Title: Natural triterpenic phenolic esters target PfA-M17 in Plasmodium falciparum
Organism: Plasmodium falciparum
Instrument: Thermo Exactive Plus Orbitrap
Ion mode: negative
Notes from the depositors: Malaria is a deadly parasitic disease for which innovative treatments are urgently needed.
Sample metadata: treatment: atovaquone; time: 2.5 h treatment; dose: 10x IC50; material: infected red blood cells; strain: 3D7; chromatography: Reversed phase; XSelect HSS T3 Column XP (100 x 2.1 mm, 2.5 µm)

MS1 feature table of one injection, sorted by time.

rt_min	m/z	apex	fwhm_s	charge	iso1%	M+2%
3.35	189.051	1.7e6	10	1	7	1
3.36	96.969	4.2e5	9	-	-	-
3.37	217.002	2.1e6	16	-	-	-
3.41	87.044	3.4e6	2	-	-	-
3.44	116.928	1.0e6	3	-	-	-
3.44	155.001	7.4e5	3	-	-	-
3.44	146.045	4.5e5	3	-	-	-
3.45	87.044	3.5e6	6	-	-	-
3.48	253.085	1.5e6	9	1	9	4
3.48	373.207	3.7e5	9	1	18	-
3.50	87.044	3.5e6	8	-	-	-
3.50	128.035	7.8e5	2	-	-	-
3.50	203.066	4.4e5	19	-	-	-
3.53	250.029	5.9e5	6	1	9	-
3.55	168.027	1.1e6	7	1	7	1
3.55	160.934	5.4e5	22	-	-	-
3.56	128.035	4.0e6	2	-	-	-
3.56	228.048	2.5e6	10	-	-	-
3.56	102.055	5.4e5	3	-	-	-
3.56	203.066	4.7e5	5	1	10	3
3.58	87.044	3.0e6	4	-	-	-
3.58	146.042	1.6e6	4	1	4	-
3.59	148.049	1.2e6	3	-	-	-
3.59	337.061	7.5e5	24	1	14	-
3.62	102.055	1.3e6	3	-	-	-
3.64	116.928	1.5e6	7	-	-	-
3.64	102.055	1.2e6	2	-	-	-
3.64	145.997	4.8e5	3	-	-	-
3.64	219.061	4.7e5	10	1	9	-
3.64	484.113	4.5e5	18	-	-	-
3.65	244.021	5.5e5	22	-	-	-
3.65	129.038	5.4e5	3	1	5	-
3.66	116.928	1.7e6	9	-	-	-
3.67	148.049	2.2e6	11	1	5	-
3.67	116.928	1.5e6	2	-	-	-
3.67	129.038	6.6e5	3	1	10	-
3.67	331.044	3.7e5	21	-	-	-
3.68	102.055	1.5e6	4	1	5	-
3.69	87.044	2.7e6	3	-	-	-
3.71	245.970	7.4e5	13	-	-	-
3.73	87.044	3.3e6	3	-	-	-
3.77	141.016	1.5e6	3	1	8	-
3.77	102.055	1.2e6	5	-	-	-
3.77	146.049	6.9e5	4	-	-	-
3.77	146.094	5.4e5	2	-	-	-
3.78	146.048	1.9e6	3	1	10	-
3.79	116.928	1.2e6	26	-	-	-
3.79	217.002	6.1e5	5	-	-	-
3.80	87.044	2.7e6	3	-	-	-
3.81	102.056	7.1e5	5	-	-	-
3.83	87.044	2.5e6	4	-	-	-
3.86	146.048	7.5e5	11	-	-	-
3.87	160.934	4.4e5	17	-	-	-
3.88	168.027	9.9e5	11	1	5	2
3.88	244.012	3.7e5	14	1	8	-
3.89	141.016	3.4e6	3	-	-	-
3.89	217.002	1.2e6	6	-	-	-
3.90	132.029	8.0e5	2	-	-	-
3.91	250.029	4.7e5	10	1	9	-
3.92	87.044	2.9e6	3	-	-	-
3.94	87.044	3.1e6	4	-	-	-
3.94	137.040	8.0e5	2	-	-	-
3.95	132.029	3.9e6	4	-	-	-
3.95	141.016	3.8e6	5	-	-	-
3.97	223.019	4.2e5	13	-	-	-
3.98	87.044	2.9e6	8	-	-	-
4.00	88.040	5.4e5	4	-	-	-
4.01	301.064	5.0e5	8	1	10	-
4.04	141.016	3.2e6	4	-	-	-
4.06	133.033	1.2e6	4	-	-	-
4.06	115.003	7.3e5	5	-	-	-
4.09	87.044	3.1e6	7	-	-	-
4.10	88.040	1.5e6	9	1	4	-
4.12	287.048	1.5e6	11	1	10	2
4.12	214.032	1.4e6	19	-	-	-
4.12	230.085	8.1e5	13	1	4	-
4.12	119.016	5.7e5	7	-	-	-
4.13	292.059	1.2e6	11	-	-	-
4.13	115.003	1.0e6	6	1	5	1
4.14	219.042	5.9e5	19	-	-	-
4.15	87.045	2.9e6	2	-	-	-
4.15	119.016	5.2e5	3	-	-	-
4.18	87.044	3.0e6	2	-	-	-
4.19	88.040	1.0e6	4	-	-	-
4.20	160.934	3.9e5	17	-	-	-
4.23	141.016	3.4e6	8	-	-	-
4.27	87.045	3.0e6	4	-	-	-
4.27	189.051	1.1e6	11	1	6	-
4.28	171.040	1.5e6	11	1	7	1
4.29	87.044	3.1e6	4	-	-	-
4.29	243.097	9.7e5	12	1	10	-
4.31	116.928	7.6e5	13	-	-	-
4.32	155.001	8.1e5	33	-	-	-
4.33	87.045	3.0e6	2	-	-	-
4.35	382.171	1.1e6	9	1	19	2
4.35	137.040	9.3e5	6	-	-	-
4.36	87.044	3.4e6	5	-	-	-
4.37	146.045	1.2e6	3	-	-	-
4.38	87.044	3.3e6	3	-	-	-
4.38	246.072	9.5e5	13	-	-	-
4.40	87.044	3.1e6	2	-	-	-
4.49	155.001	8.5e5	10	-	-	-
4.52	87.044	3.4e6	10	-	-	-
4.55	132.029	8.4e5	9	-	-	-
4.57	87.044	3.3e6	4	-	-	-
4.59	155.001	8.5e5	4	-	-	-
4.59	96.969	3.9e5	30	-	-	-
4.60	116.928	7.0e5	12	-	-	-
4.61	87.044	3.4e6	3	-	-	-
4.65	96.969	4.2e5	5	-	-	-
4.71	146.045	7.5e5	27	-	-	-
4.71	116.928	7.1e5	13	-	-	-
4.71	96.969	4.3e5	3	-	-	-
4.73	155.001	8.9e5	9	-	-	-
4.75	87.044	3.6e6	11	-	-	-
4.75	96.969	4.5e5	3	-	-	-
4.76	155.001	8.3e5	3	-	-	-
4.78	233.077	6.4e5	13	1	10	-
4.84	87.044	3.4e6	10	-	-	-
4.92	116.928	6.4e5	8	-	-	-
4.92	96.969	4.5e5	8	-	-	-
4.99	87.044	3.5e6	6	-	-	-
5.03	333.058	5.4e5	6	1	11	3
5.04	217.002	2.8e6	50	-	-	-
5.04	116.928	6.1e5	11	-	-	-
5.04	299.004	4.2e5	103	-	-	-
5.12	272.087	3.9e5	13	-	-	-
5.13	290.098	5.5e5	14	1	12	-
5.14	258.037	1.1e6	11	1	7	2
5.18	241.011	3.6e6	11	1	7	2
5.19	116.928	5.7e5	8	-	-	-
5.27	217.002	2.7e6	14	-	-	-
5.35	155.001	7.5e5	3	-	-	-
5.38	155.001	8.1e5	24	-	-	-
5.39	217.002	2.7e6	101	-	-	-
5.39	116.928	5.6e5	5	-	-	-
5.41	201.024	7.2e5	169	1	14	-
5.44	223.019	8.2e5	107	1	7	-
5.45	208.911	3.8e5	3	-	-	-
5.48	116.928	5.5e5	14	-	-	-
5.56	267.071	4.0e5	14	1	10	-
5.67	425.079	1.3e6	17	1	13	9
5.67	116.928	5.6e5	7	-	-	-
5.70	277.052	5.4e5	17	1	10	2
5.75	155.001	7.2e5	4	-	-	-
5.82	116.928	5.4e5	9	-	-	-
5.94	232.974	4.0e6	79	1	7	2
5.94	249.977	1.1e6	166	1	7	-
5.94	116.928	5.0e5	6	-	-	-
5.94	314.977	4.6e5	72	-	-	-
5.95	179.055	9.5e5	11	1	8	2
5.95	164.071	5.5e5	3	-	-	-
6.02	135.029	4.0e5	12	1	4	-
6.08	246.073	9.9e5	9	1	12	1
6.09	141.016	3.3e6	4	-	-	-
6.09	165.074	1.4e6	6	1	4	-
6.11	247.092	6.4e5	12	1	12	-
6.12	87.044	3.0e6	6	-	-	-
6.16	141.016	3.6e6	4	-	-	-
6.17	87.044	3.1e6	9	-	-	-
6.18	155.001	8.5e5	10	-	-	-
6.19	87.044	3.0e6	3	-	-	-
6.27	141.016	3.6e6	3	-	-	-
6.28	267.072	4.4e5	6	1	11	-
6.30	141.016	3.9e6	7	-	-	-
6.34	87.044	3.2e6	8	-	-	-
6.34	547.118	8.5e5	9	1	17	3
6.37	87.044	3.1e6	6	-	-	-
6.40	141.016	3.4e6	3	-	-	-
6.40	87.045	3.0e6	3	-	-	-
6.43	269.074	7.6e5	7	1	10	-
6.44	176.055	4.2e5	8	1	7	-
6.48	87.044	3.0e6	3	-	-	-
6.50	87.044	3.1e6	6	-	-	-
6.50	304.113	1.6e6	7	1	12	1
6.51	141.016	3.8e6	7	-	-	-
6.55	87.044	3.3e6	5	-	-	-
6.57	245.042	1.0e6	6	1	7	2
6.59	141.016	4.0e6	4	-	-	-
6.60	211.000	9.0e5	6	1	6	2
6.62	87.044	3.4e6	12	-	-	-
6.66	158.118	8.6e5	34	-	-	-
6.75	141.016	4.0e6	3	-	-	-
6.75	87.045	3.1e6	3	-	-	-
6.81	206.084	1.0e6	5	1	8	4
6.82	87.044	3.4e6	7	-	-	-
6.84	158.118	1.1e6	23	-	-	-
6.87	158.118	1.1e6	5	1	9	-
6.92	247.092	1.6e6	12	1	10	-
6.94	87.044	3.6e6	4	-	-	-
6.95	274.201	5.4e5	36	-	-	-
6.96	162.838	5.3e5	12	-	-	-
6.97	160.841	5.3e5	12	-	-	-
7.00	383.112	1.1e6	5	1	15	5
7.00	304.113	6.6e5	10	-	-	-
7.01	87.045	3.4e6	4	-	-	-
7.02	255.821	7.4e5	6	-	-	-
7.03	257.818	7.2e5	7	-	-	-
7.05	221.851	8.1e5	5	1	22	84
7.06	195.810	4.0e6	6	1	2	1
7.06	96.969	1.2e6	2	-	-	-
7.06	202.144	8.8e5	7	1	11	-
7.06	201.801	5.0e5	6	-	-	-
7.07	92.927	5.4e5	6	-	-	-
7.07	132.945	4.7e5	2	-	-	-
7.09	154.927	1.1e6	2	-	-	-
7.10	134.943	7.9e5	2	-	-	-
7.11	200.097	1.9e6	9	1	9	-
7.11	216.091	6.2e5	5	1	8	67
7.11	156.924	5.7e5	3	-	-	-
7.11	250.156	5.1e5	4	1	12	36
7.11	252.904	4.0e5	3	-	-	-
7.11	314.904	1.4e6	3	-	-	-
7.11	216.927	1.3e6	4	-	-	-
7.11	178.972	8.4e5	4	-	-	-
7.11	188.128	5.5e5	4	1	11	-
7.11	134.894	4.7e5	5	-	-	-
7.11	119.034	4.1e5	66	1	11	-
7.11	153.868	3.8e5	4	-	-	-
7.12	196.949	2.1e6	2	-	-	-
7.12	412.880	1.3e6	3	-	-	-
7.12	510.856	6.3e5	3	-	-	-
7.13	140.976	1.2e6	3	-	-	-
7.13	178.939	6.6e5	2	-	-	-
7.14	98.973	2.3e6	3	-	-	-
7.15	196.893	4.1e5	7	-	-	-
7.16	156.990	3.6e6	2	-	-	-
7.18	390.910	5.0e5	5	-	-	-
7.18	757.916	4.8e5	9	-	-	-
7.18	116.928	4.1e5	51	-	-	-
7.19	292.929	1.6e6	5	-	-	-
7.19	292.784	4.5e5	8	-	-	-
7.20	140.976	3.6e6	5	-	-	-
7.20	292.930	2.8e6	6	-	-	-
7.20	292.915	2.7e6	6	-	-	-
7.20	390.911	7.0e5	5	-	-	-
7.20	139.979	6.9e5	5	-	-	-
7.20	220.942	4.3e5	4	-	-	-
7.20	292.957	4.1e5	7	-	-	-
7.21	194.558	7.7e5	3	3	23	-
7.21	122.965	7.0e5	6	-	-	-
7.22	537.736	6.4e5	6	-	-	-
7.22	195.334	3.9e5	3	-	-	-
7.23	684.827	3.3e6	8	-	-	-
7.23	158.924	2.0e6	5	-	-	-
7.23	195.242	3.9e5	5	-	-	-
7.25	782.803	8.9e5	7	-	-	-
7.25	194.966	5.0e5	6	-	-	-
7.25	194.968	4.6e5	7	-	-	-
7.26	292.932	1.6e6	6	-	-	-
7.26	176.939	8.7e5	6	-	-	-
7.26	119.034	6.8e5	12	-	-	-
7.29	250.156	8.1e5	5	1	10	35
7.30	87.044	3.9e6	5	-	-	-
7.30	265.167	1.0e6	5	1	13	30
7.30	214.112	9.7e5	5	1	11	63
7.30	286.133	4.2e5	5	1	16	72
7.31	195.810	3.6e6	6	1	3	109
7.31	199.804	2.3e6	6	-	-	-
7.31	201.801	5.2e5	5	-	-	-
7.31	226.143	4.0e5	7	-	-	-
7.31	284.154	3.7e5	5	1	10	53
7.31	134.894	1.6e6	4	-	-	-
7.31	154.927	7.7e5	4	-	-	-
7.31	204.090	6.9e5	3	-	-	-
7.31	136.891	5.2e5	4	-	-	-
7.33	314.904	5.0e5	9	-	-	-
7.34	141.016	6.1e5	7	1	6	-
7.34	216.927	4.4e5	14	-	-	-
7.38	259.021	3.8e6	5	1	7	2
7.38	356.997	1.1e6	5	1	7	3
7.38	304.113	6.1e5	5	1	12	-
7.40	92.927	3.7e5	4	-	-	-
7.44	177.039	5.0e5	16	1	7	-
7.48	87.044	3.4e6	7	-	-	-
7.49	429.056	5.5e5	5	1	15	-
7.50	146.045	1.6e6	5	1	6	-
7.50	92.927	4.7e5	7	-	-	-
7.53	132.946	1.8e6	3	-	-	-
7.56	144.034	4.9e5	12	-	-	-
7.60	146.031	3.7e5	16	1	5	17
7.61	87.045	3.3e6	3	-	-	-
7.61	96.969	2.5e6	4	-	-	-
7.61	260.153	2.2e6	13	1	13	-
7.65	113.035	1.3e6	6	1	5	-
7.65	158.028	6.3e5	7	1	16	-
7.65	125.000	5.8e5	2	-	-	-
7.67	141.016	9.2e5	2	-	-	-
7.68	128.034	9.4e5	2	-	-	-
7.68	204.091	8.2e5	29	-	-	-
7.68	201.100	6.1e5	31	1	4	70
7.69	125.000	3.9e6	4	1	3	36
7.69	90.027	3.6e6	4	-	-	-
7.69	197.807	2.6e6	4	1	3	46
7.69	195.810	2.0e6	4	1	2	-
7.69	194.945	1.4e6	26	-	-	-
7.69	134.894	1.0e6	4	-	-	-
7.69	134.943	7.2e5	27	-	-	-
7.69	176.935	4.5e5	25	-	-	-
7.70	132.945	2.1e6	5	-	-	-
7.70	201.037	1.1e6	3	1	8	-
7.70	119.034	9.0e5	64	1	5	-
7.70	179.055	8.9e5	3	1	5	-
7.71	171.026	2.4e6	4	1	6	-
7.71	146.982	2.0e6	4	1	3	36
7.71	187.000	1.5e6	4	1	3	-
7.71	134.894	1.1e6	12	-	-	-
7.71	229.010	7.4e5	9	1	5	-
7.71	94.980	4.5e5	4	-	-	-
7.72	289.031	4.3e5	12	1	9	-
7.74	103.040	1.7e6	4	-	-	-
7.74	195.042	1.1e6	5	-	-	-
7.74	116.972	1.1e6	4	-	-	-
7.75	164.011	2.1e6	5	1	5	37
7.75	259.021	8.4e5	12	1	7	-
7.75	144.029	1.3e6	5	1	6	-
7.75	126.019	8.6e5	5	-	-	-
7.75	226.011	7.7e5	5	-	-	-
7.75	185.993	5.5e5	5	-	-	-
7.79	216.091	3.1e6	12	1	9	70
7.79	250.156	6.4e5	33	-	-	-
7.80	220.085	3.8e5	38	-	-	-
7.83	265.167	8.5e5	52	-	-	-
7.85	211.073	1.6e6	11	-	-	-
7.86	154.927	2.1e6	13	-	-	-
7.86	116.972	1.7e6	8	-	-	-
7.86	228.964	1.5e6	4	-	-	-
7.86	321.230	9.2e5	44	-	-	-
7.86	252.172	7.9e5	42	-	-	-
7.86	206.982	7.9e5	8	-	-	-
7.86	230.961	4.6e5	9	-	-	-
7.87	343.018	1.4e6	6	1	7	-
7.87	253.008	1.1e6	8	1	5	-
7.88	89.024	3.0e6	4	-	-	-
7.88	268.982	1.6e6	9	-	-	-
7.89	171.002	5.1e5	4	-	-	-
7.89	159.102	4.4e5	80	-	-	-
7.90	216.091	2.6e6	27	-	-	-
7.90	284.154	8.6e5	41	-	-	-
7.90	286.151	5.7e5	40	1	17	-
7.90	217.047	3.9e5	57	-	-	-
7.91	287.050	5.4e5	5	1	9	-
7.91	197.057	3.9e5	44	-	-	-
7.92	116.972	2.0e6	5	-	-	-
7.94	147.029	6.2e5	6	1	6	-
7.95	132.946	1.7e6	20	-	-	-
7.95	267.064	4.8e5	14	1	9	-
7.96	156.924	9.4e5	37	-	-	-
7.96	116.928	5.6e5	71	-	-	-
7.96	216.927	4.8e5	28	-	-	-
7.99	116.972	2.1e6	5	1	3	-
7.99	92.927	1.5e6	21	-	-	-
8.00	178.972	2.3e6	67	1	3	1
8.00	322.169	3.9e5	43	-	-	-
8.01	154.927	2.8e6	11	-	-	-
8.02	92.927	1.5e6	5	-	-	-
8.03	195.042	1.9e6	69	1	8	-
8.03	272.154	4.2e5	39	-	-	-
8.04	116.972	2.3e6	11	-	-	-
8.04	94.925	1.0e6	41	-	-	-
8.05	118.969	8.6e5	67	-	-	-
8.05	249.054	7.6e5	6	1	9	-
8.07	103.040	2.9e6	2	-	-	-
8.07	194.058	4.2e5	60	-	-	-
8.07	246.977	3.8e5	8	-	-	-
8.08	110.985	1.7e6	2	-	-	-
8.08	334.032	1.4e6	6	1	11	-
8.08	156.990	7.8e5	23	-	-	-
8.08	211.000	5.5e5	6	-	-	-
8.12	283.069	5.8e5	5	1	10	30
8.12	265.048	4.1e5	5	-	-	-
8.13	197.039	6.8e5	71	-	-	-
8.14	103.040	3.7e6	2	-	-	-
8.15	146.961	5.1e5	8	-	-	-
8.16	168.943	1.2e6	8	-	-	-
8.16	192.987	9.6e5	8	-	-	-
8.16	170.940	3.9e5	8	-	-	-
8.17	154.991	6.7e5	8	-	-	-
8.17	208.961	4.4e5	8	-	-	-
8.19	116.972	2.2e6	5	-	-	-
8.23	194.094	1.7e6	61	1	9	36
8.23	213.070	7.9e5	69	-	-	-
8.23	253.058	5.5e5	5	1	8	35
8.24	217.082	1.2e6	6	-	-	-
8.25	229.010	3.7e6	12	1	5	1
8.25	211.073	2.3e6	61	-	-	-
8.25	92.927	1.4e6	16	-	-	-
8.28	116.972	2.0e6	15	-	-	-
8.30	89.024	2.0e6	2	-	-	-
8.30	114.895	9.3e5	6	-	-	-
8.30	116.893	9.0e5	5	-	-	-
8.30	262.038	4.5e5	5	-	-	-
8.34	203.081	2.3e6	6	1	11	-
8.36	404.051	1.4e6	7	1	13	-
8.36	160.061	4.5e5	6	-	-	-
8.37	613.157	1.3e6	5	1	20	9
8.37	635.139	5.2e5	6	1	24	-
8.38	364.033	8.6e5	7	1	11	-
8.38	307.073	5.0e5	6	-	-	-
8.39	426.033	5.1e5	9	-	-	-
